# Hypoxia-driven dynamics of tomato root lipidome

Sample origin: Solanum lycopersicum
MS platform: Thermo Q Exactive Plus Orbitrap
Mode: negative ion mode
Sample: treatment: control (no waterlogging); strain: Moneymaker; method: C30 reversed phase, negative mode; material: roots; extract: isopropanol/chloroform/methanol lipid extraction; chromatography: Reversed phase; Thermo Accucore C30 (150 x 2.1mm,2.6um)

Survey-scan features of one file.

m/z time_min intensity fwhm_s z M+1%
174.9255 0.06 1.6e5 8 - -
325.8961 0.06 8.2e4 10 - -
417.8760 0.17 3.9e5 23 - -
116.9237 0.25 9.9e4 13 - -
115.8795 0.30 1.1e5 41 - -
144.8665 0.30 7.0e4 12 - -
115.9153 0.32 1.3e5 15 - -
116.9688 0.37 5.6e4 28 - -
160.9345 0.39 2.2e5 44 - -
117.9177 0.44 5.2e5 8 - -
115.9591 0.44 1.2e5 20 - -
144.8649 0.44 7.8e4 6 - -
172.8292 0.50 6.5e4 27 - -
159.9381 0.52 7.6e4 39 - -
116.9237 0.55 8.8e4 18 - -
112.9978 0.55 8.1e4 23 - -
112.9807 0.55 6.1e4 12 - -
115.9152 0.57 1.2e5 27 - -
144.8666 0.64 7.8e4 24 - -
156.8938 0.68 5.8e4 18 - -
490.7860 0.68 5.3e4 13 - -
341.8574 0.73 1.5e5 31 - -
112.9978 0.74 9.6e4 9 - -
343.8524 0.74 6.7e4 19 - -
144.9800 0.74 6.2e4 21 - -
146.9223 0.77 3.1e5 28 - -
342.8551 0.77 1.9e5 27 - -
332.8268 0.77 6.6e4 23 - -
165.8365 0.82 3.9e5 9 - -
130.9278 0.82 3.7e5 39 - -
165.8934 0.82 2.9e5 5 - -
117.9239 0.82 1.9e5 16 - -
163.8393 0.85 3.7e5 9 - -
183.8972 0.85 1.9e5 14 - -
172.9404 0.87 5.3e5 6 - -
302.8357 0.87 5.2e5 6 - -
328.8385 0.87 5.2e5 6 - -
224.8189 0.87 5.0e5 6 - -
160.9146 0.87 5.0e5 8 - -
455.1694 0.87 4.7e5 8 - -
272.8771 0.87 4.6e5 8 - -
302.7463 0.87 4.4e5 6 - -
385.1144 0.87 4.4e5 9 - -
361.0699 0.87 4.2e5 6 - -
242.7902 0.87 4.2e5 6 - -
306.9194 0.87 4.1e5 6 - -
348.1011 0.87 3.9e5 8 - -
129.9617 0.87 3.9e5 13 - -
132.8666 0.87 3.9e5 9 - -
330.8356 0.87 3.8e5 6 - -
145.0131 0.87 3.6e5 11 - -
250.0569 0.87 3.6e5 10 - -
218.8737 0.87 3.6e5 6 - -
252.8192 0.87 3.5e5 6 - -
310.7780 0.87 3.3e5 6 - -
250.8221 0.87 3.1e5 6 - -
228.9934 0.87 2.7e5 9 - -
374.1247 0.87 2.7e5 11 - -
327.1118 0.87 2.6e5 8 - -
127.0364 0.87 2.5e5 9 - -
396.8258 0.87 2.5e5 6 - -
297.1113 0.87 2.4e5 6 - -
176.8886 0.87 2.2e5 6 - -
377.1458 0.87 1.8e5 10 - -
382.8492 0.87 1.7e5 9 - -
225.0613 0.87 1.6e5 14 - -
211.0179 0.87 1.5e5 8 - -
129.9745 0.87 1.5e5 6 - -
422.8288 0.87 1.5e5 6 - -
173.8682 0.87 1.3e5 8 - -
282.9067 0.87 1.2e5 6 - -
435.1878 0.90 5.2e5 13 - -
256.9029 0.90 5.2e5 8 - -
314.8617 0.90 4.6e5 9 - -
320.8066 0.90 4.6e5 6 - -
379.1620 0.90 4.6e5 13 - -
425.1589 0.90 4.5e5 11 - -
348.8961 0.90 4.5e5 8 - -
230.8997 0.90 4.4e5 6 - -
465.1991 0.90 4.2e5 11 - -
210.8419 0.90 4.0e5 6 - -
318.8096 0.90 3.8e5 6 - -
467.2050 0.90 3.8e5 10 - -
112.9884 0.90 3.7e5 13 - -
391.0808 0.90 3.7e5 6 - -
262.8481 0.90 3.6e5 8 - -
358.0831 0.90 3.5e5 11 - -
119.9457 0.90 3.5e5 6 - -
348.0540 0.90 3.4e5 6 - -
228.8131 0.90 3.3e5 6 - -
316.9481 0.90 3.2e5 11 - -
292.8069 0.90 3.2e5 6 - -
421.0911 0.90 3.1e5 6 - -
371.1385 0.90 3.0e5 11 - -
483.2006 0.90 3.0e5 10 - -
340.8643 0.90 2.9e5 8 - -
390.8809 0.90 2.9e5 6 - -
215.0324 0.90 2.8e5 8 - -
483.1086 0.90 2.7e5 6 - -
505.2295 0.90 2.7e5 13 - -
406.8548 0.90 2.7e5 6 - -
555.1643 0.90 2.6e5 6 - -
357.1229 0.90 2.6e5 8 - -
184.8308 0.90 2.6e5 6 - -
358.1301 0.90 2.5e5 11 - -
495.1998 0.90 2.4e5 8 - -
453.1543 0.90 2.3e5 8 - -
324.8905 0.90 2.2e5 6 - -
344.8120 0.90 2.2e5 6 - -
421.1723 0.90 2.2e5 10 - -
427.1740 0.90 2.1e5 10 - -
481.1849 0.90 2.1e5 8 - -
445.1718 0.90 2.0e5 13 - -
453.1893 0.90 1.9e5 8 - -
398.8230 0.90 1.8e5 6 - -
277.1199 0.90 1.7e5 10 - -
299.0906 0.90 1.7e5 8 - -
322.8041 0.90 1.7e5 6 - -
565.1923 0.90 1.6e5 9 - -
395.1561 0.90 1.5e5 9 - -
115.0023 0.90 1.4e5 9 - -
457.1668 0.90 1.4e5 6 - -
431.1925 0.90 1.4e5 8 - -
351.1301 0.90 1.3e5 6 - -
276.8248 0.90 1.3e5 6 - -
332.8332 0.90 9.6e4 6 - -
369.1323 0.93 3.8e5 10 - -
327.1220 0.93 3.7e5 11 - -
212.9205 0.93 3.4e5 13 - -
437.2040 0.93 2.5e5 11 - -
286.8537 0.93 2.3e5 8 - -
134.8638 0.93 2.2e5 9 - -
354.8412 0.93 1.9e5 8 - -
248.0928 0.93 1.7e5 10 - -
122.9246 0.93 1.3e5 6 - -
112.9786 0.93 1.1e5 8 - -
172.0243 0.95 4.1e5 11 - -
249.0616 0.95 3.3e5 14 - -
463.1834 0.95 3.2e5 13 - -
365.1370 0.95 3.2e5 13 - -
112.9455 0.95 2.9e5 13 - -
242.0248 0.95 2.6e5 10 - -
291.1356 0.95 2.5e5 11 - -
295.0955 0.95 2.1e5 10 - -
405.1405 0.95 2.0e5 11 - -
309.1196 0.95 1.7e5 11 - -
391.1620 0.95 1.6e5 11 - -
410.0756 0.95 1.5e5 8 - -
381.1323 0.95 1.2e5 10 - -
515.1748 0.95 1.1e5 13 - -
112.0027 0.95 1.0e5 18 - -
173.0446 0.95 9.8e4 11 - -
211.0608 0.95 7.6e4 10 - -
177.0185 0.98 5.4e5 8 - -
157.0496 0.98 5.4e5 14 - -
337.1509 0.98 4.9e5 13 - -
210.9825 0.98 4.5e5 11 - -
477.2347 0.98 4.4e5 14 - -
201.0763 0.98 4.4e5 13 - -
167.0341 0.98 4.3e5 13 - -
479.2504 0.98 4.2e5 13 - -
278.0884 0.98 4.0e5 8 - -
301.0716 0.98 4.0e5 13 - -
130.9430 0.98 3.3e5 10 - -
137.0344 0.98 3.2e5 11 - -
293.0802 0.98 3.1e5 10 - -
351.1223 0.98 3.1e5 10 - -
279.1004 0.98 3.0e5 10 - -
469.2205 0.98 2.9e5 8 - -
307.0957 0.98 2.9e5 10 - -
417.2137 0.98 2.8e5 11 - -
189.0761 0.98 2.8e5 13 - -
450.2069 0.98 2.5e5 11 - -
154.0500 0.98 2.2e5 11 - -
331.1400 0.98 2.1e5 13 - -
321.1113 0.98 2.1e5 10 - -
183.0655 0.98 2.0e5 16 - -
337.1417 0.98 2.0e5 10 - -
463.2192 0.98 1.9e5 13 - -
375.1669 0.98 1.9e5 13 - -
313.1290 0.98 1.9e5 13 - -
283.1191 0.98 1.8e5 11 - -
237.0769 0.98 1.8e5 10 - -
301.1198 0.98 1.8e5 11 - -
305.1249 0.98 1.8e5 8 - -
270.0565 0.98 1.7e5 10 - -
461.2033 0.98 1.7e5 11 - -
475.2189 0.98 1.7e5 13 - -
359.1721 0.98 1.7e5 13 - -
218.0303 0.98 1.6e5 8 - -
261.9143 0.98 1.4e5 21 - -
187.0605 0.98 1.4e5 16 - -
196.0245 0.98 1.4e5 8 - -
167.0704 0.98 1.4e5 10 - -
165.0184 0.98 1.2e5 16 - -
253.0844 0.98 1.2e5 13 - -
177.0549 1.01 5.2e5 6 - -
285.1346 1.01 5.1e5 11 - -
157.0861 1.01 5.1e5 10 - -
299.1866 1.01 5.1e5 10 - -
238.0720 1.01 5.0e5 10 - -
225.1130 1.01 4.6e5 10 - -
289.1296 1.01 4.5e5 10 - -
229.1079 1.01 4.5e5 13 - -
115.0195 1.01 4.4e5 6 - -
493.2296 1.01 4.3e5 14 1 23
165.0548 1.01 4.2e5 10 - -
163.0239 1.01 4.1e5 13 - -
315.1455 1.01 4.0e5 11 - -
431.2289 1.01 4.0e5 13 - -
241.1081 1.01 3.9e5 10 - -
203.0920 1.01 3.8e5 8 - -
303.1087 1.01 3.7e5 8 - -
283.1554 1.01 3.7e5 16 - -
209.0816 1.01 3.7e5 8 - -
213.0765 1.01 3.5e5 8 - -
273.0900 1.01 3.5e5 6 - -
117.0180 1.01 3.5e5 13 - -
193.0500 1.01 3.4e5 8 - -
285.1710 1.01 3.4e5 13 - -
271.1554 1.01 3.4e5 10 - -
155.0704 1.01 3.3e5 8 - -
341.1972 1.01 3.3e5 13 - -
271.1190 1.01 3.2e5 8 - -
273.1347 1.01 3.2e5 8 - -
327.1817 1.01 3.1e5 8 - -
245.1394 1.01 3.0e5 11 - -
301.2021 1.01 3.0e5 8 - -
335.1618 1.01 2.9e5 14 - -
207.0658 1.01 2.9e5 8 - -
163.0391 1.01 2.9e5 11 - -
345.1558 1.01 2.9e5 21 - -
231.0872 1.01 2.9e5 14 - -
301.1296 1.01 2.8e5 11 - -
214.1445 1.01 2.8e5 11 - -
497.2236 1.01 2.8e5 6 - -
479.2144 1.01 2.8e5 14 - -
103.0387 1.01 2.7e5 16 - -
289.1448 1.01 2.7e5 8 - -
433.1723 1.01 2.6e5 11 - -
569.2451 1.01 2.6e5 13 - -
265.1196 1.01 2.6e5 11 - -
195.0657 1.01 2.5e5 6 - -
253.1082 1.01 2.5e5 10 - -
259.1189 1.01 2.5e5 10 - -
179.0342 1.01 2.5e5 13 - -
155.1068 1.01 2.4e5 6 - -
164.9466 1.01 2.4e5 8 - -
243.0873 1.01 2.3e5 10 - -
247.0824 1.01 2.3e5 6 - -
154.0136 1.01 2.3e5 14 - -
203.0556 1.01 2.3e5 13 - -
295.0673 1.01 2.3e5 10 - -
161.0810 1.01 2.3e5 8 - -
247.1187 1.01 2.3e5 11 - -
393.1780 1.01 2.2e5 13 - -
145.0397 1.01 2.2e5 6 - -
381.1670 1.01 2.2e5 10 - -
287.0023 1.01 2.2e5 16 - -
245.1031 1.01 2.1e5 13 - -
287.1139 1.01 2.1e5 13 - -
267.1241 1.01 2.0e5 8 - -
611.2557 1.01 2.0e5 13 - -
311.1505 1.01 1.9e5 11 - -
275.1139 1.01 1.9e5 8 - -
236.0926 1.01 1.8e5 8 - -
327.1453 1.01 1.8e5 6 - -
357.1922 1.01 1.8e5 8 - -
259.1551 1.01 1.7e5 16 - -
399.2390 1.01 1.7e5 10 - -
263.1136 1.01 1.7e5 10 - -
180.9207 1.01 1.7e5 6 - -
161.0446 1.01 1.7e5 18 - -
535.2763 1.01 1.7e5 8 - -
533.2609 1.01 1.6e5 11 - -
179.0706 1.01 1.6e5 10 - -
403.1977 1.01 1.5e5 13 - -
195.1021 1.01 1.5e5 11 - -
653.3027 1.01 1.5e5 13 - -
343.1402 1.01 1.5e5 11 - -
333.1931 1.01 1.5e5 14 - -
343.1766 1.01 1.4e5 6 - -
289.1658 1.01 1.4e5 8 - -
287.1865 1.01 1.4e5 11 - -
172.0395 1.01 1.3e5 6 - -
345.1921 1.01 1.3e5 8 - -
169.0498 1.01 1.3e5 11 - -
164.0344 1.01 1.3e5 16 - -
387.2030 1.01 1.2e5 6 - -
200.1287 1.01 1.2e5 8 - -
681.3340 1.01 1.1e5 6 - -
445.2449 1.01 1.1e5 8 - -
651.2874 1.01 1.1e5 10 - -
433.2081 1.01 1.1e5 10 - -
317.1607 1.03 5.4e5 13 - -
331.1224 1.03 4.9e5 10 - -
297.1709 1.03 4.9e5 13 - -
183.1019 1.03 4.6e5 10 - -
231.1600 1.03 4.2e5 8 - -
235.1702 1.03 3.9e5 13 - -
303.1451 1.03 3.9e5 14 - -
143.0703 1.03 3.8e5 14 - -
301.1659 1.03 3.5e5 13 - -
343.2129 1.03 3.2e5 14 - -
305.1179 1.03 3.1e5 11 - -
307.1554 1.03 2.9e5 11 - -
261.0982 1.03 2.9e5 10 - -
135.0440 1.03 2.8e5 11 - -
325.1660 1.03 2.5e5 16 - -
347.1716 1.03 2.4e5 10 - -
168.0294 1.03 2.2e5 8 - -
279.1604 1.03 2.2e5 16 - -
323.1866 1.03 2.2e5 18 - -
115.0387 1.03 2.1e5 19 - -
345.2284 1.03 2.0e5 8 - -
167.1068 1.03 2.0e5 8 - -
297.1347 1.03 1.7e5 8 - -
583.2605 1.03 1.6e5 6 - -
118.0285 1.03 1.6e5 11 - -
281.1395 1.03 1.6e5 11 - -
291.1452 1.03 1.5e5 13 - -
127.0388 1.03 1.5e5 24 - -
275.1505 1.03 1.5e5 10 - -
395.1910 1.03 1.4e5 14 - -
127.0752 1.03 1.4e5 10 - -
363.1667 1.03 1.1e5 11 - -
188.0282 1.06 2.8e5 6 - -
251.0174 1.06 2.6e5 8 - -
232.0435 1.06 2.1e5 10 - -
639.3759 1.06 2.0e5 8 - -
125.0959 1.06 2.0e5 8 - -
273.1709 1.06 1.8e5 14 - -
171.9461 1.06 1.6e5 10 - -
152.0343 1.09 5.1e5 8 - -
181.0863 1.09 4.3e5 10 - -
185.1176 1.09 4.0e5 10 - -
311.1866 1.09 3.6e5 13 - -
271.0283 1.09 3.3e5 8 - -
146.9224 1.09 2.8e5 8 - -
316.0258 1.09 2.3e5 6 - -
269.1761 1.09 2.1e5 18 - -
273.0441 1.09 1.5e5 8 - -
112.9883 1.09 1.3e5 6 - -
265.1446 1.09 1.2e5 8 - -
443.2272 1.09 1.2e5 8 - -
197.1541 1.09 7.8e4 8 - -
337.2025 1.09 7.5e4 11 - -
295.1552 1.11 5.4e5 16 - -
199.1334 1.11 3.6e5 13 - -
299.1502 1.11 3.3e5 18 - -
166.0500 1.11 2.3e5 18 - -
247.9386 1.11 2.0e5 6 - -
239.0716 1.11 1.3e5 6 - -
963.4807 1.11 1.2e5 6 - -
313.2024 1.11 1.2e5 11 - -
115.8783 1.11 1.1e5 18 - -
421.2082 1.14 5.2e5 8 - -
749.2854 1.14 2.8e5 6 - -
209.1542 1.14 2.7e5 10 - -
423.1640 1.14 2.7e5 10 - -
118.9249 1.14 2.4e5 6 - -
307.0801 1.14 2.3e5 6 - -
285.2072 1.14 2.3e5 14 - -
213.1491 1.14 2.2e5 13 - -
381.1534 1.14 1.6e5 11 - -
277.1446 1.14 1.5e5 10 - -
217.1442 1.14 1.5e5 13 - -
321.1710 1.14 1.3e5 13 - -
158.9808 1.14 9.6e4 6 - -
273.2074 1.14 9.2e4 13 - -
383.2078 1.14 9.1e4 10 - -
639.2879 1.14 8.5e4 6 - -
243.1601 1.17 5.2e5 11 - -
435.2237 1.17 5.2e5 8 - -
296.1505 1.17 5.0e5 10 - -
146.9207 1.17 4.7e5 257 - -
255.1602 1.17 3.9e5 26 - -
257.1759 1.17 3.9e5 13 - -
318.1923 1.17 3.0e5 8 - -
211.1334 1.17 2.3e5 16 - -
287.2229 1.17 2.2e5 14 - -
361.1639 1.17 2.1e5 5 - -
283.1916 1.17 2.0e5 14 - -
101.0594 1.17 1.9e5 14 - -
329.1972 1.17 1.7e5 14 - -
355.2129 1.17 1.4e5 16 - -
180.0658 1.17 1.3e5 10 - -
158.9087 1.17 1.2e5 14 - -
305.1764 1.17 1.1e5 10 - -
367.0857 1.17 1.1e5 10 - -
299.2231 1.17 1.1e5 6 - -
385.2233 1.17 9.4e4 11 - -
201.1489 1.19 4.9e5 10 - -
249.1494 1.19 4.1e5 16 - -
207.1385 1.19 3.5e5 10 - -
223.1700 1.19 3.5e5 10 - -
225.1493 1.19 3.2e5 10 - -
293.3393 1.19 2.7e5 8 - -
392.0935 1.19 2.5e5 6 - -
281.1759 1.19 2.3e5 13 - -
